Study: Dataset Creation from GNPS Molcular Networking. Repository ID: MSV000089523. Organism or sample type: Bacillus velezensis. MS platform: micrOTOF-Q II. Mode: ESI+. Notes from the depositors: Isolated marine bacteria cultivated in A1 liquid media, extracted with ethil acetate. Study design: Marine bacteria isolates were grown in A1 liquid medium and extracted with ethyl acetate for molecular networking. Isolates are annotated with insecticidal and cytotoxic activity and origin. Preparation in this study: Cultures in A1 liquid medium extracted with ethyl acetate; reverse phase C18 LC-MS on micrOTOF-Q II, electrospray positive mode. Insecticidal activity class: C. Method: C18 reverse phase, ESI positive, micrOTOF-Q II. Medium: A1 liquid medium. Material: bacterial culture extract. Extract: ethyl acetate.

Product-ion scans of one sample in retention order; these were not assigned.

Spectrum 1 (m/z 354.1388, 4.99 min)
m/z|RelativeIntensity (%)
101.0680|9.3
106.0602|11.2
107.0516|10.1
110.0244|13.8
111.0430|16.2
133.0508|9.7
135.0818|10.3
136.0558|12.2
263.0892|9.3
264.0721|97.2
265.0701|24.1
276.2177|8.7
282.0814|56.4
283.0806|19.1
289.0564|11.8
290.0668|10.3
292.1264|21.3
335.1421|13.6
336.1281|53.6
338.1255|9.1
352.1648|50.7
354.1432|100.0

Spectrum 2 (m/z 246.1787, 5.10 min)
m/z|RelativeIntensity (%)
96.0698|12.2
98.0931|59.1
99.0668|14.8
103.0457|18.2
106.0650|18.4
107.0497|81.2
108.0772|70.6
109.0860|18.4
110.0578|10.3
111.0634|20.4
112.0743|100.0
113.0723|11.4
114.0880|40.0
122.0602|15.9
123.0799|25.7
124.0724|13.3
125.0553|9.6
130.0377|9.9
137.0605|13.9
140.1177|11.1
141.1115|15.2
158.1382|11.3

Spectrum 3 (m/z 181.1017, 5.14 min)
m/z|RelativeIntensity (%)
91.0548|43.1
94.0599|100.0
96.0772|24.4
97.9612|35.0
102.0920|41.9
103.0533|46.9
104.0593|13.7
105.0183|9.4
106.9733|10.0
107.0473|21.9
108.0970|13.7
111.0589|28.1
117.0497|25.0
119.0591|23.8
120.0650|24.4
121.0568|75.6
122.0740|55.6
130.0590|28.1
133.0820|20.0
135.9525|31.9
153.1134|23.8

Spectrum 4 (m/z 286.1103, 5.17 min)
m/z|RelativeIntensity (%)
95.0887|4.3
100.0204|4.5
103.0512|6.1
106.0674|4.8
107.0539|10.7
108.0719|18.5
111.0963|4.0
113.0323|7.2
121.0430|3.8
129.0475|3.8
130.0625|100.0
136.0471|4.0
137.0428|4.1
146.0509|4.1
158.0657|14.0
173.1136|4.4
253.1362|4.6
256.1106|3.6
267.1100|11.4
268.1149|4.0
270.1169|6.8
271.1674|7.7

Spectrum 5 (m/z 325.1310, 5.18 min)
m/z|RelativeIntensity (%)
97.0476|62.4
107.0527|50.3
109.0315|23.7
110.0350|37.0
111.0902|28.7
120.0809|24.3
130.0682|42.5
131.0113|23.7
133.0887|23.2
137.9904|26.0
143.1199|27.6
158.0577|50.3
163.0352|23.7
263.1115|34.8
269.1140|23.2
276.0841|23.7
282.1300|24.3
303.0431|23.7
305.1425|29.3
307.1459|83.4
308.1475|37.0
323.1469|100.0

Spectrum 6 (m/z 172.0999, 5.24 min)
m/z|RelativeIntensity (%)
96.0568|16.6
99.0202|14.4
101.0311|36.2
103.0554|12.3
112.0243|100.0
113.0288|35.0
114.0314|42.6
114.1146|11.0
131.0544|12.9

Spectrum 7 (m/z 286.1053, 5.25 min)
m/z|RelativeIntensity (%)
94.0218|3.1
95.0450|2.3
97.0746|5.6
103.0514|20.3
108.0774|3.4
115.0473|3.0
121.0867|4.5
124.0901|2.8
128.0508|3.0
130.0652|100.0
131.0631|15.5
133.0225|2.9
134.0615|2.9
138.0834|3.1
158.0595|23.3
159.0634|3.7
211.0765|2.7
257.0523|2.9
267.0914|6.5
271.0967|2.7
284.1500|4.5
286.1024|5.3

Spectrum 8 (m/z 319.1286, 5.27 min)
m/z|RelativeIntensity (%)
95.0415|2.8
96.0435|2.4
106.0736|2.6
108.0716|2.4
115.0443|2.7
131.0443|3.8
136.0600|2.9
142.9918|2.4
163.1020|2.6
169.0721|3.3
174.0683|2.6
211.0963|2.7
214.0421|2.7
250.0894|2.7
256.0933|3.1
266.0942|2.6
270.0583|2.6
283.1079|2.6
301.1197|27.1
302.1180|6.2
317.1297|4.3
319.1312|100.0

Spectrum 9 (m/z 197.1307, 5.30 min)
m/z|RelativeIntensity (%)
95.0319|47.2
97.0702|21.2
98.0605|18.2
99.0136|6.9
102.0724|22.1
103.0492|22.1
106.0471|21.6
106.9898|12.5
107.0736|25.1
107.9840|9.1
110.0903|26.0
115.9479|4.8
118.0619|25.1
119.0636|22.9
122.0606|100.0
123.0540|29.0
125.0628|23.8
126.0826|20.8
135.0991|52.4
165.1017|19.0

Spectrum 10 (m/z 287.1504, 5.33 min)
m/z|RelativeIntensity (%)
98.0613|12.7
100.0607|12.7
102.0892|12.4
103.0622|15.9
104.0471|25.0
105.0523|11.8
108.0539|10.3
110.0667|24.7
115.0495|10.6
116.0408|11.5
119.0280|12.1
122.0717|37.7
123.0696|39.7
130.0632|100.0
131.0989|13.5
139.0955|22.1
158.0587|17.6
159.0747|16.2
257.0896|13.0
267.0957|35.0
268.1300|24.7
271.1131|40.3

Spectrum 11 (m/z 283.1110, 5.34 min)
m/z|RelativeIntensity (%)
86.0548|14.5
98.0540|10.4
101.0544|10.1
103.0543|11.8
105.0487|12.7
106.0596|10.1
109.1005|13.6
113.0903|11.8
117.0661|19.1
123.0731|26.6
129.0528|20.8
130.0614|73.4
134.0641|12.4
136.0896|12.1
146.0633|12.1
148.0904|15.0
158.0559|17.1
264.0663|13.9
265.1174|27.7
266.0836|14.7
267.1060|100.0
268.1563|11.8

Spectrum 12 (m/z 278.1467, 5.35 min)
m/z|RelativeIntensity (%)
94.0620|49.7
95.0598|59.4
97.0743|26.4
98.0888|28.4
99.0682|100.0
106.0720|31.0
107.0653|67.1
108.0782|96.1
109.0912|41.3
111.1057|49.0
112.0799|45.2
115.0622|54.2
119.0766|27.1
120.0914|69.0
123.0859|29.7
128.0510|49.0
130.0545|35.5
234.1389|35.5
259.1642|26.4
261.1328|58.7
262.0705|30.3
276.1302|53.6

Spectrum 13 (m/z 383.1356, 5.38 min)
m/z|RelativeIntensity (%)
109.0775|14.0
120.0502|14.8
130.0600|38.2
132.0804|14.0
137.0416|15.1
150.0729|17.3
190.1284|16.9
280.1430|18.3
292.0915|15.8
299.3073|16.6
302.0280|14.0
309.1072|32.0
310.1105|30.6
320.1186|14.0
338.1457|30.6
341.1784|15.5
346.1246|26.3
364.1923|29.5
365.1890|43.2
367.1502|29.1
368.1646|17.3
381.1822|100.0

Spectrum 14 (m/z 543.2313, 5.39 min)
m/z|RelativeIntensity (%)
107.0484|3.5
123.0726|2.5
261.1191|2.3
281.1245|3.1
282.1309|3.0
283.1090|100.0
284.1037|25.2
285.1042|11.2
293.0923|2.2
305.1063|3.5
338.1468|2.0

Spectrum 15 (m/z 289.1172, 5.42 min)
m/z|RelativeIntensity (%)
93.0526|4.3
94.0625|3.5
95.0561|4.0
98.0510|3.5
103.0498|12.3
107.0480|7.7
108.0437|9.4
111.1048|3.7
112.0561|6.8
115.0445|3.7
117.0493|4.9
122.0805|8.2
123.0758|12.5
124.0583|6.0
130.0554|4.1
182.0829|3.7
270.1519|5.7
271.1139|36.7
272.1277|14.9
273.1057|4.6
287.1525|83.1
289.1155|100.0

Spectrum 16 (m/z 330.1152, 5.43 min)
m/z|RelativeIntensity (%)
92.0527|8.0
95.0660|9.0
107.0828|6.6
110.0632|15.9
111.0399|12.1
130.0616|12.3
133.0806|8.5
137.0367|6.6
142.0680|7.6
262.0861|8.0
266.1095|14.1
268.1161|10.1
270.0777|11.8
286.1299|100.0
287.1395|20.3
288.0591|7.6
291.0731|9.1
299.1253|7.4
312.1030|26.7
313.1387|9.1
314.1224|11.6
328.2212|9.9

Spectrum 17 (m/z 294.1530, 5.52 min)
m/z|RelativeIntensity (%)
94.0336|29.4
95.0841|24.1
97.0233|56.7
104.1044|22.5
107.0431|28.9
110.0338|61.5
126.0587|32.1
127.0331|23.5
132.1020|100.0
135.0256|26.7
136.0071|23.0
136.0597|27.8
137.0448|27.8
144.0721|22.5
146.0848|23.0
248.1360|21.9
255.1015|27.8
275.1111|37.4
276.1391|22.5
277.1505|30.0
278.1269|43.8
292.1386|29.4

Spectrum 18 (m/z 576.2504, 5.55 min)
m/z|RelativeIntensity (%)
107.0466|2.6
261.1107|2.0
283.1082|13.9
300.1283|2.8
316.1350|100.0
317.1349|17.7
318.1245|4.4
573.2624|3.3

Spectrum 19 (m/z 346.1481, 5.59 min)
m/z|RelativeIntensity (%)
107.0464|11.9
108.0425|7.9
110.0765|10.6
123.0759|12.7
137.0366|8.3
138.0879|8.1
170.0825|6.8
214.0998|6.5
215.1244|7.6
232.1442|7.6
257.1426|7.8
271.1122|6.9
312.1679|12.5
316.1395|100.0
317.1449|16.0
318.1187|11.9
326.2218|7.6
328.1028|8.6
329.1184|10.5
330.1312|11.7
344.1537|16.4
346.1488|52.2

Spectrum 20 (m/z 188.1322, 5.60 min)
m/z|RelativeIntensity (%)
91.0500|41.0
95.0799|24.0
98.0529|66.0
98.9993|37.0
100.0725|51.0
101.0450|45.0
103.0551|36.0
104.0439|100.0
105.0690|36.0
106.0790|44.0
108.0659|46.0
109.0647|45.0
116.0549|42.0
120.0839|43.0
127.0415|31.0
131.0660|29.0
134.0628|38.0
135.0525|59.0
138.0312|38.0
139.0793|28.0
144.0378|22.0
155.0933|46.0

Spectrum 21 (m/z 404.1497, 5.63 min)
m/z|RelativeIntensity (%)
105.0724|5.1
107.0562|3.9
110.0714|4.1
121.0934|4.2
176.1080|3.9
270.0731|51.9
271.0847|6.9
288.0875|100.0
291.0896|4.5
316.1482|4.4
338.1217|4.2
344.1342|4.0
351.1798|4.4
356.0648|4.3
358.0860|4.6
374.1084|5.3
379.9588|4.0
385.1812|25.2
386.1632|4.0
389.1516|4.1
402.1547|8.5
402.2396|5.8

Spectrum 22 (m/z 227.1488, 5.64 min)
m/z|RelativeIntensity (%)
86.0578|36.8
89.0480|38.4
96.0723|25.6
99.0343|28.0
103.0741|79.2
104.0740|32.0
106.0616|56.0
107.0749|32.0
110.0596|28.8
112.0709|61.6
114.1046|100.0
115.0887|31.2
118.0710|20.0
121.0819|36.0
127.9139|16.0
130.0593|33.6
135.0708|37.6
140.0631|52.0
143.0890|29.6
169.0687|24.8
209.1284|25.6
210.1473|21.6

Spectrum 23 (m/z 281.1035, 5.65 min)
m/z|RelativeIntensity (%)
91.0393|11.2
92.0276|12.3
94.0630|11.4
97.0676|12.6
105.0753|9.6
107.0457|18.5
108.0673|10.7
109.0811|10.5
121.0611|13.9
122.0715|27.9
123.0779|86.8
124.0772|22.8
126.0365|10.7
134.0928|8.4
150.9505|9.6
156.0597|10.3
193.0773|11.6
195.0604|8.9
263.1046|11.4
265.0975|18.0
279.0966|20.3
281.1020|100.0

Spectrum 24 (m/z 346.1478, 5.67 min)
m/z|RelativeIntensity (%)
97.0722|7.5
99.0318|8.5
108.0448|6.8
108.0983|13.8
114.0832|6.8
120.0424|7.1
123.0838|7.5
124.0503|6.6
130.1526|7.1
143.0754|8.8
261.1161|10.0
300.1497|20.6
301.1519|11.0
303.0071|7.8
303.1437|9.0
314.1618|9.6
316.1349|100.0
316.2534|10.9
317.1334|18.1
329.1786|8.4
330.1317|26.5
344.1701|31.0

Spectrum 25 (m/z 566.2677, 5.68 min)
m/z|RelativeIntensity (%)
91.0410|8.5
107.0489|18.5
109.0237|11.1
123.0794|23.6
125.0683|14.2
136.0682|8.6
137.0396|11.0
260.0937|8.9
261.1177|100.0
273.1258|39.8
286.1389|10.5
291.2272|9.4
303.1025|10.3
304.1282|65.6
305.1306|20.0
306.1335|16.1
307.1157|9.4
308.1785|15.7
343.1327|11.9
404.2154|56.5
405.2143|26.6
564.3122|11.0

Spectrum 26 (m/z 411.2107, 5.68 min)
m/z|RelativeIntensity (%)
106.0631|2.9
107.0361|2.6
113.0135|2.6
124.0777|2.7
164.1189|2.9
172.1129|2.6
212.0825|2.6
278.0995|4.5
296.0875|13.3
297.1483|3.3
304.9047|2.6
306.1576|2.8
312.1579|2.6
323.0829|3.6
343.9831|2.8
353.1490|3.3
365.2093|2.9
392.1390|2.9
393.1945|3.4
394.1645|3.3
409.1741|6.1
411.2082|100.0

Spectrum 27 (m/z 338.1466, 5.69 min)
m/z|RelativeIntensity (%)
106.0664|10.6
107.0412|26.9
108.0653|11.5
110.0572|8.0
115.0526|9.8
130.0735|12.6
137.0449|18.3
142.0646|8.1
148.0692|8.5
158.0805|14.0
172.0118|8.0
261.1195|21.9
262.1210|18.6
276.1275|10.1
289.2067|8.8
302.1834|8.8
315.0663|11.5
319.1238|9.6
321.1226|9.0
322.1302|13.6
336.1399|37.7
338.1489|100.0

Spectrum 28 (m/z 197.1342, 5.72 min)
m/z|RelativeIntensity (%)
96.0750|18.9
97.0346|54.4
98.0662|25.0
99.0830|24.1
100.0694|100.0
102.0410|17.5
103.0550|20.2
107.0433|45.2
107.1170|22.4
109.0927|36.8
110.0958|32.9
111.0574|25.0
112.0244|34.6
112.1373|18.4
115.0455|20.2
117.0660|22.4
124.1073|99.1
127.0553|18.0
135.0935|25.9
137.0547|19.7
141.1311|28.1
154.1098|44.7

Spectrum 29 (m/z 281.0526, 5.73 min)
m/z|RelativeIntensity (%)
91.0542|5.6
97.0382|6.2
99.0520|6.2
107.0527|12.6
108.0461|11.1
109.0474|6.8
109.1298|6.1
118.0609|9.6
122.0689|75.9
123.0794|54.2
124.0742|14.6
129.0530|4.6
133.1255|6.7
137.0630|4.6
137.1153|4.9
143.1126|5.9
149.0273|4.8
262.1354|4.9
265.1017|11.2
267.1283|4.6
279.0986|10.1
281.0529|100.0

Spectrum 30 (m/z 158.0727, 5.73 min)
m/z|RelativeIntensity (%)
91.0493|100.0
102.0486|40.2
106.9499|13.1
116.0099|66.4
118.0593|72.0
130.0616|34.6

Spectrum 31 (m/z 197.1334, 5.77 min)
m/z|RelativeIntensity (%)
96.0736|11.1
97.0694|12.6
98.0573|39.4
99.0951|7.1
100.0728|100.0
101.0781|13.1
107.0486|15.8
108.0819|11.1
109.0780|17.6
110.0526|7.5
112.1307|7.1
113.0651|11.2
117.0647|7.4
124.1106|83.1
125.1096|17.9
127.0502|7.2
135.0934|7.1
137.0642|11.1
141.1326|21.6
153.0720|14.3
154.0743|18.5
155.0830|8.0

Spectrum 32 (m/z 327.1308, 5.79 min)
m/z|RelativeIntensity (%)
99.0376|11.8
103.0479|14.3
107.0459|69.6
112.0634|12.6
113.0367|12.9
123.0689|11.1
135.0853|16.1
136.0698|13.7
254.1057|18.4
262.0374|11.3
263.0791|16.3
264.1214|16.5
265.1073|13.3
266.1227|21.4
281.1451|18.6
291.0941|36.8
292.0954|32.5
307.1404|18.4
308.1307|35.3
309.1620|37.0
310.1406|25.0
325.1561|100.0

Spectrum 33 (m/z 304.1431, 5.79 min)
m/z|RelativeIntensity (%)
95.0532|4.1
98.0573|8.0
106.0610|4.2
107.0505|6.1
108.0357|5.3
111.0408|4.3
113.0408|3.6
114.0246|3.6
115.0502|7.9
119.0351|9.3
123.0783|9.5
136.0578|19.3
172.0531|4.0
195.0905|5.9
236.0750|5.5
267.1136|3.9
285.1224|100.0
286.1224|23.9
287.1181|9.9
288.1109|44.4
302.1270|8.4
304.1390|40.2

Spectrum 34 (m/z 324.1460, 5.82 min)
m/z|RelativeIntensity (%)
107.0512|3.4
110.0570|2.6
114.0378|2.1
182.0827|6.3
220.0893|2.1
247.0845|2.2
260.0842|3.1
262.0987|17.5
263.0984|3.8
264.1141|50.2
265.1121|7.0
277.1337|2.6
280.1098|2.4
281.1314|11.4
290.0909|96.7
291.0947|14.8
305.1437|3.0
306.1812|4.2
307.1194|100.0
308.1313|16.2
322.1590|4.9
324.1425|81.9

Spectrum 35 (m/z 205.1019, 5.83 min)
m/z|RelativeIntensity (%)
91.0506|30.3
93.0626|5.0
102.0413|6.5
103.0530|100.0
104.0525|13.0
105.0645|14.5
106.0683|6.4
113.0552|3.2
114.0397|14.4
115.0523|2.8
116.0535|3.5
117.0751|4.5
118.0512|3.3
119.0633|2.8
120.0793|49.6
121.0786|26.7
122.0577|3.0
131.0456|15.2
132.0782|12.0
160.0811|2.7
163.0406|2.8
189.0995|2.2

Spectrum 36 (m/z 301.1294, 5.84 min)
m/z|RelativeIntensity (%)
91.0538|4.5
94.0661|3.2
95.0485|4.7
103.0523|12.5
105.0408|3.9
109.0714|6.0
115.0566|11.3
120.0661|3.1
130.0637|56.7
131.0659|5.1
135.0635|3.6
142.0739|3.0
144.0719|3.0
156.0776|3.6
242.0799|2.6
267.1062|4.4
270.0743|2.7
281.1370|5.5
283.1342|2.8
284.1002|33.8
285.1212|100.0
299.1533|6.6

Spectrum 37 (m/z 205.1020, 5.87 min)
m/z|RelativeIntensity (%)
89.0328|3.5
91.0497|34.3
92.0537|4.3
94.0522|2.2
102.0410|6.7
103.0512|100.0
104.0558|9.2
105.0649|16.5
106.0768|2.5
113.0308|3.7
114.0414|9.8
115.0712|2.4
117.0588|9.6
118.0716|4.0
120.0783|96.6
121.0828|4.7
130.0654|3.7
131.0539|4.3
132.0757|12.5
147.0669|3.7

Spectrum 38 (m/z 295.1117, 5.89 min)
m/z|RelativeIntensity (%)
91.0531|70.6
92.0586|8.0
99.0330|7.5
103.0518|100.0
106.0743|7.8
107.0483|7.4
109.0690|13.6
110.0653|8.0
113.0302|13.1
116.0478|7.7
120.0787|31.7
124.0690|8.3
125.0304|9.0
128.0557|12.6
128.9564|8.5
129.0557|11.7
130.0690|9.3
131.0462|13.4
146.0531|13.8
231.1113|28.0
279.1800|8.5
293.1237|11.7

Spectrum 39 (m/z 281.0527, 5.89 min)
m/z|RelativeIntensity (%)
82.0457|2.6
95.0420|2.8
97.0703|6.5
99.0632|2.5
100.0627|2.8
101.0336|2.6
103.0507|3.3
107.0535|5.3
114.0438|3.4
121.9567|3.0
122.0678|33.0
123.0770|65.5
124.0793|13.7
127.0700|2.5
130.0550|3.4
138.0561|4.2
150.0760|3.8
154.0849|3.8
158.0580|2.9
265.1038|6.6
279.1394|4.1
281.0547|100.0

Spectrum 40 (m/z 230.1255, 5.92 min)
m/z|RelativeIntensity (%)
94.0647|10.7
103.0526|28.0
104.0528|15.3
107.0472|77.1
108.0757|18.3
115.0528|100.0
117.0618|32.3
118.0680|15.4
121.0258|19.0
127.0587|10.8
128.0579|36.2
130.0605|18.0
131.0516|30.0
135.0895|21.8
142.0664|12.0
143.0773|14.0
144.0723|18.4
145.0642|11.9
154.0795|21.7
155.0665|18.7
181.0713|11.2
182.0842|21.2

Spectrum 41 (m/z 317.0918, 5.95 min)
m/z|RelativeIntensity (%)
95.0797|9.8
102.0880|100.0
103.0635|12.9
105.0621|12.4
110.0605|25.4
115.0402|18.0
121.0809|9.3
156.0810|17.2
253.0984|10.3
267.1041|16.4
268.1667|11.8
270.1118|11.1
271.1188|12.2
284.0943|10.0
285.1159|11.6
287.1384|15.1
298.1360|24.8
299.1114|17.7
300.1220|20.1
301.1277|25.8
302.1536|11.8
315.1329|26.1

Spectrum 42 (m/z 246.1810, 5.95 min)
m/z|RelativeIntensity (%)
94.0627|17.4
96.0763|13.1
97.0585|11.8
98.0803|41.0
99.0886|11.4
104.0570|11.4
105.0658|10.1
106.0623|12.1
107.0749|34.4
108.0807|44.4
109.0841|20.7
111.0616|18.6
112.0782|100.0
113.0350|13.8
114.0899|49.7
120.0835|31.7
122.0925|33.7
124.1049|30.2
140.1006|38.7
155.0390|12.8
158.1138|23.8
202.1370|17.9

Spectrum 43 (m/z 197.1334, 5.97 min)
m/z|RelativeIntensity (%)
94.0617|4.9
97.0350|11.2
98.0557|100.0
99.0606|7.1
100.0719|31.3
101.0772|2.3
107.0469|2.0
109.0789|5.7
112.0276|3.4
113.0610|2.5
124.1086|56.5
125.1136|3.6
127.0893|3.8
137.0786|4.0
141.1388|11.3
154.0779|4.4
169.1315|10.2

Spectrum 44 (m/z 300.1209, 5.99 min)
m/z|RelativeIntensity (%)
103.0544|17.9
105.0599|6.1
115.0640|5.7
117.0574|7.0
118.0624|5.9
125.0597|5.6
130.0626|100.0
131.0676|12.1
132.0936|5.9
134.0757|6.7
136.0951|6.6
149.1068|5.6
169.0807|6.7
183.0764|6.5
255.1793|6.1
281.0834|13.3
282.1642|12.3
283.1237|11.8
284.1031|86.4
285.1100|17.3
288.0759|7.2
298.1239|37.2

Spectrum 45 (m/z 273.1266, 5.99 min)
m/z|RelativeIntensity (%)
95.0536|4.1
100.0759|5.3
103.0515|5.6
104.0582|4.4
107.0737|4.2
115.0490|24.6
116.0434|4.8
121.0497|6.4
123.0779|8.4
124.0665|4.8
130.0634|14.3
138.0529|4.8
140.0496|4.6
143.0734|8.3
155.0640|8.2
164.0917|4.6
167.0594|4.1
182.0788|3.9
255.1143|14.8
257.0943|7.8
271.0968|4.5
273.1284|100.0

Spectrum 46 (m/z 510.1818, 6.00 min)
m/z|RelativeIntensity (%)
91.0609|25.2
96.0790|30.8
107.0469|24.8
110.0565|23.3
296.0410|97.4
297.0450|34.2
314.1161|34.6
315.0663|25.9
316.1250|23.7
332.1816|24.1
337.0682|29.3
356.0935|21.1
416.1412|25.2
418.1659|21.8
422.1347|32.7
464.1668|31.2
477.2233|22.6
482.1835|81.2
494.2745|24.1
505.2146|27.1
508.2234|29.3
510.1837|100.0

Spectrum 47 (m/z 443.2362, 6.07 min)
m/z|RelativeIntensity (%)
91.0496|9.3
113.0677|3.2
119.0317|3.1
120.0813|5.2
122.0664|3.3
125.1092|3.3
126.0311|3.6
137.0574|3.2
144.0788|18.7
150.0847|5.6
280.9927|3.1
281.1826|100.0
282.1981|9.0
283.1932|3.2
331.2515|3.2
333.0887|4.3
355.2234|3.6
364.1195|3.2
381.1498|5.1
423.2502|4.2
425.2233|4.2
441.1917|9.8

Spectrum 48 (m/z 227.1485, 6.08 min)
m/z|RelativeIntensity (%)
97.0573|20.3
98.0532|36.8
102.0451|26.1
103.0524|24.4
105.0698|41.6
109.0329|12.4
109.0903|14.8
113.0648|49.8
114.0546|36.1
115.0550|100.0
121.0283|22.0
123.0228|15.1
126.0366|19.6
128.0620|53.1
129.0686|22.7
130.0858|16.0
154.0639|49.0
155.0735|21.8
168.9490|13.6
181.0812|29.2
182.0787|33.3
211.0733|27.5

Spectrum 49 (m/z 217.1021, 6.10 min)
m/z|RelativeIntensity (%)
91.0499|13.4
95.0423|14.6
96.0460|14.6
97.0708|37.7
99.0367|16.8
103.0487|58.2
104.0399|22.4
111.0753|33.2
112.0802|27.2
113.0203|13.8
115.0531|72.0
116.0543|37.3
117.0538|40.7
120.0474|25.4
121.0218|19.0
128.0524|27.2
129.0467|44.4
130.0641|22.8
138.0569|16.0
143.0631|25.4
144.0810|100.0
174.0261|15.7

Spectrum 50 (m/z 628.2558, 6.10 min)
m/z|RelativeIntensity (%)
257.1063|62.5
267.1591|76.9
268.1888|65.4
273.1605|55.8
280.1206|71.2
287.0804|62.5
288.1203|68.3
295.1720|87.5
299.1164|84.6
317.1050|65.4
332.1115|63.5
353.1575|66.4
374.1048|60.6
375.2057|61.5
376.1243|56.7
381.1129|100.0
400.2006|79.8
404.1393|85.6
465.1031|66.4
468.2199|58.7
493.2044|72.1
626.3112|97.2

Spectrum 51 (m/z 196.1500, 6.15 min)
m/z|RelativeIntensity (%)
94.0390|20.1
97.0362|63.3
98.0578|100.0
99.0570|16.2
100.0715|59.1
104.0413|20.1
107.0570|40.9
109.0808|17.0
112.0186|19.3
113.0835|18.9
114.0615|18.5
119.0464|22.8
121.0753|33.6
122.0702|16.6
124.1114|48.3
125.0696|16.2
126.0661|17.0
132.0517|23.9
141.1401|33.6
154.0820|15.8
169.0642|15.4
169.1283|26.2

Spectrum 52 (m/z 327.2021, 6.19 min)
m/z|RelativeIntensity (%)
95.0527|7.7
100.0872|7.3
102.0889|10.6
107.0537|15.0
109.0614|6.8
110.0587|11.9
118.0505|7.7
121.0613|6.9
147.0522|12.3
257.2605|7.3
266.1288|8.6
267.1082|100.0
268.1136|7.6
275.0927|6.9
282.1498|8.1
283.0815|8.4
285.1193|79.5
299.1482|6.9
308.1235|15.6
309.1113|8.1
313.1122|9.5
325.1436|38.9

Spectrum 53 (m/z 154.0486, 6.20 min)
m/z|RelativeIntensity (%)
93.0510|26.2
93.9698|7.4
94.0219|44.3
95.0415|17.2
106.9674|6.6
107.0578|59.0
108.0516|32.0
112.0334|100.0
112.0945|32.0
113.0387|40.2
114.0475|18.0
119.0594|86.9
120.0650|27.1
123.0870|45.9
124.0903|32.0
135.0889|44.3

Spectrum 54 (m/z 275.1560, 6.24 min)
m/z|RelativeIntensity (%)
83.9982|5.6
103.0515|40.2
107.0538|5.7
112.1084|5.0
115.0495|11.4
119.0348|8.3
121.0740|7.8
129.0841|6.8
130.0648|85.5
132.0493|5.3
133.0479|5.1
136.0540|9.6
141.0773|5.3
143.0665|5.6
151.0642|5.9
152.0716|5.0
154.0640|4.3
182.0851|5.7
255.1104|14.4
258.0694|4.5
259.1069|5.7
273.1251|100.0

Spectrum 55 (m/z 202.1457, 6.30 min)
m/z|RelativeIntensity (%)
89.0412|9.0
90.0400|15.9
91.0569|14.3
98.0860|55.1
101.0536|14.3
106.0605|44.5
107.0748|20.8
108.0853|16.7
112.0741|100.0
113.0157|11.8
113.0685|12.2
114.0860|21.2
115.0886|20.4
117.0539|29.0
118.0619|31.8
124.0750|10.2
126.0396|14.7
135.0744|10.6
158.1117|13.9
159.1236|15.5
167.1019|12.2
181.0900|17.1

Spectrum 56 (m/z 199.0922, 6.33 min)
m/z|RelativeIntensity (%)
89.0342|7.7
98.0923|7.0
99.0257|7.1
102.0392|8.7
103.0463|18.6
104.0592|12.8
112.0756|36.9
117.0582|12.8
126.0429|30.5
127.0538|100.0
128.0506|71.4
129.0541|12.6
130.0480|18.6
140.0459|7.4
145.0667|11.1
146.0614|18.1
153.0622|28.3
154.0607|51.0
155.0612|51.5
156.0634|6.6
179.0675|13.5
181.0792|33.5

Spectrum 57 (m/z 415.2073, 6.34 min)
m/z|RelativeIntensity (%)
101.0634|2.7
111.0458|2.8
123.0635|3.0
126.0562|2.5
139.0852|20.9
160.0861|3.1
253.1569|11.6
254.1682|4.5
274.0988|2.9
279.0879|2.7
281.1529|2.6
292.1578|2.4
295.0320|2.4
334.8914|2.6
339.1476|2.4
343.1754|3.8
356.0999|2.4
391.0426|2.6
395.2027|2.9
399.1664|2.4
413.1967|8.4
415.2059|100.0

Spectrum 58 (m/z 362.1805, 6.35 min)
m/z|RelativeIntensity (%)
91.0470|3.7
95.0131|1.7
110.0779|2.2
121.0504|2.4
123.0646|3.3
132.0871|2.0
134.0512|1.9
137.0419|3.6
164.0885|9.4
255.0939|1.7
271.1371|3.0
282.1057|1.7
286.1318|2.0
288.1381|2.2
303.2403|1.8
304.0584|2.3
311.0953|1.9
343.1974|1.7
345.1504|1.7
346.1360|2.3
360.1516|8.1
362.1782|100.0

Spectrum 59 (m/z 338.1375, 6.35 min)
m/z|RelativeIntensity (%)
95.0433|3.6
104.0504|3.5
105.0669|6.0
107.0782|3.8
108.0719|3.5
109.0723|3.9
110.0863|3.7
121.0687|5.4
123.0559|4.3
128.0659|3.9
130.0635|20.6
263.1114|4.2
277.1257|5.4
278.1190|4.5
280.0946|5.5
294.1567|4.3
301.1251|5.1
302.1487|7.2
320.1820|6.7
321.1740|5.7
336.1510|17.3
338.1360|100.0

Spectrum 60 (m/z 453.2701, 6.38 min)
m/z|RelativeIntensity (%)
86.0562|11.4
94.0578|5.5
96.0406|17.9
98.0547|4.3
110.0923|4.1
111.0881|28.4
113.0672|7.0
114.0808|100.0
115.0925|9.4
124.1104|75.1
125.0703|14.8
126.1244|23.2
136.1101|43.2
137.1095|4.9
143.0790|11.6
153.1396|59.2
154.1444|7.2
166.1264|4.2
181.1353|13.0
227.1419|39.6
228.1411|17.7
451.1914|5.0

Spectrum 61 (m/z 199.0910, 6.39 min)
m/z|RelativeIntensity (%)
101.0349|4.6
103.0536|14.5
104.0484|4.8
115.0538|7.6
117.0589|12.1
126.0433|50.9
127.0522|100.0
128.0492|83.9
129.0460|38.1
130.0601|15.7
140.0456|6.0
145.0632|17.2
146.0630|21.1
153.0566|23.9
154.0650|74.8
155.0609|94.2
156.0635|15.8
170.0642|4.9
179.0616|10.6
181.0759|73.7
182.0793|10.7
199.0891|6.2

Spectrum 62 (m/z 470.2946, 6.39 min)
m/z|RelativeIntensity (%)
86.0913|2.0
98.0650|2.1
103.0486|2.3
111.0598|4.1
114.0802|18.8
115.0569|2.0
124.1104|11.9
126.1249|3.2
127.0412|2.2
130.0643|100.0
131.0699|6.4
136.1075|2.8
153.1438|7.4
227.1352|9.4
468.1991|5.0

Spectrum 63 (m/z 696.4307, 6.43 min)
m/z|RelativeIntensity (%)
153.1382|6.1
181.1351|9.2
227.1467|11.1
228.1490|2.0
453.2691|100.0
454.2713|30.2
455.2734|4.6
